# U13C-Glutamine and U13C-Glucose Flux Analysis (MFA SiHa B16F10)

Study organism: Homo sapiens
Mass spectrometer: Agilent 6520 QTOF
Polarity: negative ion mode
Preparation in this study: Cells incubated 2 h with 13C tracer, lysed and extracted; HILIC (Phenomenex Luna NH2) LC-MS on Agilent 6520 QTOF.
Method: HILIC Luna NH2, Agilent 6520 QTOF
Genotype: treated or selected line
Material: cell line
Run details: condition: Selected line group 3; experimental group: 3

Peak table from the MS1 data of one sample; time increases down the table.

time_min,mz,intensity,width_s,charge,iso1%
12.32,286.910,1.1e3,12,-,-
12.34,434.948,3.0e3,76,-,-
12.34,337.109,1.3e3,31,-,-
12.34,880.016,1.2e3,10,-,-
12.37,131.082,2.5e3,77,-,-
12.39,308.098,3.1e3,26,-,-
12.39,392.936,1.5e3,45,-,-
12.39,304.936,1.2e3,64,-,-
12.40,352.945,3.6e3,72,-,-
12.40,277.096,1.4e3,14,-,-
12.40,211.077,1.3e3,21,-,-
12.40,464.899,1.3e3,34,-,-
12.40,253.020,1.1e3,24,-,-
12.42,302.947,1.3e3,37,-,-
12.45,157.123,1.4e3,154,-,-
12.45,174.104,1.1e3,43,-,-
12.45,235.183,1.1e3,7,-,-
12.47,440.928,2.3e3,10,-,-
12.47,436.865,1.2e3,36,-,-
12.47,331.267,1.1e3,16,-,-
12.50,208.071,1.3e3,63,-,-
12.52,378.238,1.1e3,24,-,-
12.54,254.908,1.3e3,31,-,-
12.55,310.931,2.6e3,39,-,-
12.55,378.151,1.4e3,17,-,-
12.55,192.069,1.4e3,104,-,-
12.57,271.099,2.2e3,6,-,-
12.59,270.940,4.0e3,70,-,-
12.59,376.903,1.4e3,38,-,-
12.59,235.181,1.1e3,53,-,-
12.60,238.957,1.7e3,51,-,-
12.62,204.970,4.5e3,71,-,-
12.64,177.984,1.9e3,147,-,-
12.64,222.931,1.1e3,18,-,-
12.65,271.098,2.1e3,60,1,25
12.65,178.058,1.1e3,58,-,-
12.67,358.941,2.7e3,30,-,-
12.67,178.981,1.4e3,106,-,-
12.69,336.907,2.3e3,120,-,-
12.69,292.071,1.3e3,21,-,-
